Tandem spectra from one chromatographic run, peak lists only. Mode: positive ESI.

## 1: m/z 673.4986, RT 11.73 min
673.502|100
184.073|42
157.119|7
125.001|6
203.133|6
233.176|5
185.082|4
177.117|4
391.243|4
155.112|3

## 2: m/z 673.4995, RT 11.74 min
673.502|100
184.073|26
206.141|11
157.120|7
671.492|5
185.074|4

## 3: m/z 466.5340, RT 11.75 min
466.534|100

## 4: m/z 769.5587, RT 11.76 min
769.561|100
339.290|5
184.072|5
712.549|4
696.552|3
767.532|3
487.302|3
338.258|3
413.275|3
431.275|3
255.213|3
319.242|2
320.242|2
340.295|2
694.540|2
166.090|2
713.565|2
714.565|2
232.130|2

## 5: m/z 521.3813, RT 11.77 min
521.381|100
518.382|4
519.393|4
518.414|4
225.114|4
123.116|3
109.099|3

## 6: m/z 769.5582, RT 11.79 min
769.559|100
165.088|19
713.559|9
184.074|9
339.291|9
229.160|8
694.548|7
766.531|6
431.283|6
767.543|6
712.561|6

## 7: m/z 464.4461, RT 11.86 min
264.271|100
464.441|76
177.087|67
236.238|63
239.152|52
265.271|38
212.236|30
445.362|29
461.430|27
446.440|21
151.077|18

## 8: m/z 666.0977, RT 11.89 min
149.095|100
133.086|80
144.077|73
513.392|58
249.110|58
177.112|52
293.138|46
666.097|43
166.090|40
557.420|30
188.102|30
210.116|25
146.064|23
661.088|22
294.142|20
514.395|20
99.043|19
124.081|19
558.424|17
289.135|17
232.130|16
662.070|16
150.099|16
662.407|16
466.312|16
250.117|15
102.067|14
199.090|14

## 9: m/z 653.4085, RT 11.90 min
653.409|100
149.096|57
133.086|46
651.425|42
144.077|42
293.138|40
166.090|34
249.112|33
651.755|27
513.393|27
177.112|26
648.065|18
647.387|17
232.126|17
146.064|16
558.421|15
609.287|13
99.043|13
646.078|13
604.339|13
188.104|12
645.747|12
647.728|12
514.397|12
254.138|12
557.416|11
191.108|11
210.115|11

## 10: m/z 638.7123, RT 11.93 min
638.713|100
149.091|52
144.072|49
293.129|41
133.081|38
177.106|35
513.376|33
249.104|28
637.063|26
188.097|26
636.726|22
166.084|21
631.051|20
323.832|19
210.110|19
632.698|18
625.318|17
633.035|17
625.823|16
543.928|15
514.380|15
542.621|14
631.380|14
544.271|13
603.307|13
604.319|13
265.137|13
146.060|13

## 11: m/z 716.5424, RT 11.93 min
264.260|100
698.533|37
536.486|24
252.260|19
699.536|18
265.263|16
282.269|11
518.476|8
537.488|8
253.261|6
700.541|4
519.477|4
520.489|3

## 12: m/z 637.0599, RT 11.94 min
149.091|100
144.071|62
249.103|56
513.376|46
177.106|45
293.127|45
637.057|41
166.084|34
133.081|34
557.403|32
633.037|27
188.096|27
514.379|24
323.838|21
633.370|20
631.047|20
150.093|20
163.106|19
631.384|19
632.701|18
146.060|18
625.820|18
232.122|16
250.105|16
221.128|16
625.321|16
629.731|15
338.841|15

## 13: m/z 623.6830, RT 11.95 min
623.681|100
149.086|98
249.096|85
293.119|72
621.991|61
513.364|57
166.079|45
177.101|43
144.067|42
133.077|36
188.092|34
603.289|33
353.170|32
618.007|29
474.216|29
367.845|29
473.881|25
232.115|23
323.821|21
604.559|20
529.578|20
618.344|20
557.383|19
600.818|19
609.248|18
163.100|18
165.079|18
279.799|17

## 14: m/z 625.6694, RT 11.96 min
625.669|100
624.019|53
623.680|50
293.118|35
149.087|27
249.094|27
513.362|24
166.079|18
603.286|17
557.383|16
177.100|15
133.078|14
144.067|13
210.102|12
618.673|12
353.173|12
323.823|12
294.120|11
99.037|10
618.008|9
188.091|9
529.249|9
529.583|9
582.283|9
560.276|8
605.292|8
613.296|7
150.089|7

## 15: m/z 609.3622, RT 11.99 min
149.091|100
609.361|88
249.103|60
293.129|57
146.060|55
188.094|51
133.081|50
513.377|48
144.071|37
166.083|36
210.109|31
514.590|30
113.056|28
581.794|27
177.108|27
514.918|23
603.350|23
367.859|22
557.401|21
265.154|21
581.297|21
338.852|20
603.810|20
525.269|19
294.130|19
582.799|19
165.084|19
459.226|18

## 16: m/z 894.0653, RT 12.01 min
133.085|100
557.420|76
177.111|61
894.072|53
891.584|48
891.535|43
890.532|39
166.091|37
891.030|36
513.392|33
188.101|25
558.426|23
149.095|22
144.076|19
678.378|18
249.110|17
860.531|17
168.105|16
247.092|16
678.868|13
892.022|13
514.391|12
163.114|12
889.547|11
293.136|11
861.028|11
892.540|11
309.202|10

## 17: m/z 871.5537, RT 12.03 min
557.419|100
133.085|94
149.096|70
593.276|59
869.578|58
513.395|57
869.014|55
177.112|50
868.516|46
144.077|46
166.090|42
558.423|41
869.063|38
869.524|35
656.360|26
249.111|24
533.256|20
134.089|19
594.281|19
221.135|19
656.860|18
188.105|17
276.153|17
210.115|17
559.428|17
514.396|16
155.098|16
839.032|16

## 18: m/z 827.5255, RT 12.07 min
149.095|100
827.526|98
557.421|83
133.086|79
513.393|64
825.549|60
144.077|56
177.112|55
612.333|47
825.047|46
558.424|37
612.838|33
166.090|30
249.113|26
293.139|24
613.336|21
188.103|21
824.990|21
221.138|17
609.856|14
824.491|13
163.113|13
155.098|13
514.396|13
210.115|13
559.423|12
134.089|11
309.190|10

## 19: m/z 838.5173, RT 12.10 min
838.519|100
836.541|44
836.039|41
144.077|20
149.096|18
166.090|15
557.421|13
188.103|12
177.112|12
133.086|10
293.139|10
513.394|9
249.111|7
221.138|5
558.426|5
232.130|5
210.115|5
514.397|4
805.515|4
294.145|4
806.014|3
834.063|3
806.513|3
99.045|3
163.109|3
150.100|3
835.063|3
247.094|2

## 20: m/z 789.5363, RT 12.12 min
789.536|100
149.096|85
133.086|78
144.076|66
249.113|60
293.139|58
166.090|54
513.394|52
557.422|50
177.112|48
188.103|27
221.139|24
210.116|18
247.097|16
99.044|16
150.100|14
558.424|14
783.498|12
163.113|12
514.399|11
155.098|11
294.141|9
289.136|9
175.099|8
273.112|8
145.049|8
134.089|7
131.070|6

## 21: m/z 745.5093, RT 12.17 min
149.096|100
745.510|97
133.086|55
144.077|51
249.112|47
293.138|46
177.112|45
166.090|45
557.420|44
513.393|32
188.103|23
739.475|22
221.138|21
247.096|17
163.111|15
739.975|14
99.044|14
736.996|12
165.090|11
514.395|10
150.099|10
558.423|9
113.059|8
250.116|7
175.095|7
134.089|7
701.391|7
145.050|7

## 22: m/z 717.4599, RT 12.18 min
513.396|100
149.096|99
557.421|68
717.460|54
502.269|43
133.086|41
144.076|36
293.138|33
514.397|32
177.112|32
502.770|25
249.113|24
166.090|23
558.424|23
276.157|22
714.979|20
232.129|19
715.483|19
221.139|16
210.115|16
499.789|16
99.044|15
145.049|13
254.142|13
320.180|12
298.169|12
701.392|11
188.103|11

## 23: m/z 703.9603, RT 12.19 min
703.962|100
149.096|37
264.268|25
701.480|17
133.085|16
249.111|13
513.394|13
293.139|13
701.983|13
144.077|12
695.445|12
265.272|12
177.111|11
557.421|11
682.560|9
683.567|8
695.949|7
520.508|7
166.090|6
221.138|6
558.424|6
163.111|5
521.509|5
514.399|4
252.269|4
265.164|4
99.044|4
150.100|4

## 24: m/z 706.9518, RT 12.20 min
706.941|100
704.463|36
703.961|33
704.964|17
149.096|10
293.139|6
513.395|6
133.086|5
144.077|5
695.446|5
695.948|4
249.113|4
557.419|4
166.090|4
177.113|3
221.138|3
514.397|3
265.165|2
491.276|2
99.044|2
558.425|2
247.096|2
480.254|2
150.100|2
696.448|1
243.151|1
294.140|1
309.192|1

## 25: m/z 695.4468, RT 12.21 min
149.096|100
513.395|94
133.086|57
695.448|53
557.421|52
293.138|41
249.112|40
144.076|39
480.257|39
177.112|33
514.397|32
276.155|26
693.471|23
254.142|19
558.424|19
166.090|19
480.759|18
150.100|16
298.167|15
99.043|15
477.778|13
232.130|13
188.104|13
692.971|12
163.111|11
221.137|10
247.099|10
478.287|10

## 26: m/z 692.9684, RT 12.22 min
513.394|100
149.096|84
133.086|49
480.255|45
293.138|40
557.421|39
249.111|31
177.111|30
144.076|24
514.397|23
692.965|20
477.777|18
254.141|16
558.423|15
298.168|15
480.760|14
166.090|13
276.156|13
221.138|12
150.100|11
478.280|11
232.129|10
657.366|10
163.111|9
613.340|9
188.103|9
210.116|8
295.691|8

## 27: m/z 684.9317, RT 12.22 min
684.928|100
681.947|31
682.449|26
682.948|16
149.096|11
513.393|7
293.139|5
557.420|5
133.086|5
673.432|5
249.112|4
144.076|4
177.111|4
673.934|3
514.395|3
166.089|2
221.137|2
458.242|2
558.420|2
674.436|2
243.151|2
99.044|1
287.179|1
124.079|1
163.112|1
265.163|1
655.354|1
458.744|1

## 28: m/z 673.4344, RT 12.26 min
513.394|100
149.096|100
293.139|49
133.085|47
557.420|41
232.132|39
177.112|33
514.397|32
276.156|31
298.168|31
458.246|30
249.115|28
673.431|27
166.088|26
221.140|25
254.142|23
558.427|22
670.896|22
294.139|21
113.061|19
99.044|19
210.118|18
670.403|18
458.744|17
144.076|17
163.111|16
455.763|15
467.248|15

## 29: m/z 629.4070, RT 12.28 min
149.096|100
513.395|95
293.138|60
249.112|51
133.085|48
144.075|41
254.142|30
320.181|26
514.398|25
232.129|24
177.111|24
210.115|23
569.313|22
276.156|21
629.406|20
188.104|19
611.321|18
558.424|18
166.090|18
567.304|16
250.119|16
557.423|15
414.215|15
413.211|15
496.253|14
221.139|14
411.737|14
414.718|14

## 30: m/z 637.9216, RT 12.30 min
637.921|100
149.096|70
629.907|26
629.405|24
249.112|22
293.138|19
133.086|17
513.394|17
177.113|15
166.090|12
144.077|12
414.217|11
99.044|11
611.327|11
635.945|10
557.418|9
613.339|9
276.155|8
569.314|7
630.410|7
414.721|7
514.394|7
635.442|7
496.255|6
558.424|6
150.099|6
188.103|6
221.138|5

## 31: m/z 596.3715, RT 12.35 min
596.370|100
313.273|73
297.240|41
279.231|35
337.276|32
576.503|28
319.220|25
314.278|24
149.095|22
575.503|22
245.218|20
452.730|18
297.275|16
210.117|15
452.227|15
320.229|14
513.393|13
276.152|13
319.170|12
188.101|12
594.392|11
594.516|11
585.374|10
593.516|10
177.113|10
514.393|10
150.103|9
525.297|9

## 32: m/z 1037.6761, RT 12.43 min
1037.677|100
1034.725|13
557.416|13
1033.723|11
1032.723|9
145.049|6
558.430|6
559.422|5
514.392|4
513.395|4
277.127|4
233.099|3
134.091|3
149.096|3
175.105|3

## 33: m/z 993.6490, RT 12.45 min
993.649|100
989.698|10
557.420|8
990.696|7
558.425|6
149.095|5
145.049|4
988.693|3
513.393|3
189.073|3
972.678|3
133.085|2
991.712|2
233.108|2
234.110|2
150.099|2
259.120|2
330.209|2
514.397|2

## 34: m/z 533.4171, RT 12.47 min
533.417|100
333.238|17
284.292|9
165.090|6
265.109|4
334.248|4
431.382|3
166.093|2
531.401|2
285.291|2
282.275|1

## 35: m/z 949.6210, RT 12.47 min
949.622|100
945.666|9
946.675|4
558.422|3
149.097|3
947.663|2
944.660|2
145.049|2
946.832|2
514.382|2
557.420|2
233.105|2
133.083|2
947.252|2
515.401|1
250.127|1
559.423|1
453.244|1
234.105|1
938.473|1

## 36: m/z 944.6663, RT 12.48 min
944.666|100
557.422|50
513.395|37
149.097|29
233.102|28
133.084|25
189.075|23
145.051|22
558.427|21
247.094|19
277.127|16
249.111|11
514.394|11
278.132|11
293.140|10
215.092|9
940.612|8
557.509|8
928.655|7
559.428|7
279.123|7
941.621|7
515.390|7
177.113|7
763.551|7
927.628|7
321.155|6
189.126|5

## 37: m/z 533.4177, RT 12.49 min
533.418|100
333.240|10
284.295|9
334.240|8
270.309|2
149.130|2
531.391|2
495.428|2

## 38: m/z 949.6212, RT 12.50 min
949.619|100
558.418|11
928.649|9
149.095|9
945.663|5
946.663|4
514.395|4

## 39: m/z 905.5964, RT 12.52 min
905.597|100
901.654|11
902.638|7
903.630|6
903.124|5
249.112|3
163.109|3
558.426|3
900.643|3
639.296|3
514.395|3
149.097|3
133.086|3
165.089|2
189.076|2

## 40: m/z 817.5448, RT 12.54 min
817.544|100
814.592|2
814.536|1
815.606|1
145.048|1
149.097|1
813.582|1
133.084|1
552.250|1
247.091|1
814.034|1
557.419|1
797.569|1
99.048|1
815.047|1
242.287|1
190.082|1

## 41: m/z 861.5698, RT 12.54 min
861.570|100
149.097|3
840.590|3
131.072|3
513.396|2
234.111|2
145.048|2
514.392|1
857.611|1

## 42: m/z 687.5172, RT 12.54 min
687.518|100
685.472|7
619.525|2
313.273|2
684.427|2
121.099|2
356.085|1

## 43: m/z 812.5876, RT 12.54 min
812.587|100
145.049|41
149.095|41
557.422|37
99.043|34
795.562|26
189.076|26
513.391|20
233.104|18
796.561|15
514.399|14
558.423|13
175.094|12
293.138|12
115.073|12
233.173|12
177.116|11
797.567|11
215.092|11
249.116|11
809.623|9
365.185|8
177.137|8
235.095|8
273.184|8
457.406|8
163.115|8
133.089|7

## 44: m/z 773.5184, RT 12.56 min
773.518|100
769.557|1
770.556|1
507.223|1
149.095|1
752.555|1
243.121|1
753.544|1
603.490|1
771.494|1

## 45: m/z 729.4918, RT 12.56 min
729.491|100
463.194|2
726.526|2
339.280|1
229.157|1
464.197|1
321.259|1
149.098|1
696.563|1
695.556|1
717.982|1
393.296|1
677.552|1

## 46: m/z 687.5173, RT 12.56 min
685.465|100
687.516|94
619.529|5

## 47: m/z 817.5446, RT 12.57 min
817.545|100
813.597|5
814.541|3
815.539|2
814.599|2
514.405|2

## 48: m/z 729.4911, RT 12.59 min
729.492|100
339.285|13
695.560|10
677.550|6
696.562|3
678.556|3
322.261|3
727.545|2
215.181|2
340.287|2
189.124|2
185.132|2
130.063|2
184.078|2
229.161|2
595.807|2
247.236|2
132.100|2
149.130|2
727.463|2
413.298|2
201.160|2
265.251|2
215.142|1
262.253|1

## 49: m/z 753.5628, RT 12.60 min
753.564|100
184.075|21
750.464|13
619.533|11
750.969|10
175.133|8
751.523|6
323.254|6
617.821|6
233.170|5

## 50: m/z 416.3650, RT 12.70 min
151.075|100
416.364|82
191.106|18
150.067|14
152.080|10
123.080|7
122.071|6
163.113|4
135.081|4
153.081|4
177.089|3
173.098|3
165.093|3

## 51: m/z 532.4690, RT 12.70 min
532.469|100
532.545|19
531.381|10
531.515|5

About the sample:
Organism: Homo sapiens
MS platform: maXis
Study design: Fecal samples from people with cystic fibrosis were profiled by LC-MS for GNPS analysis.
Run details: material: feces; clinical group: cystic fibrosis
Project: CF Fecal study
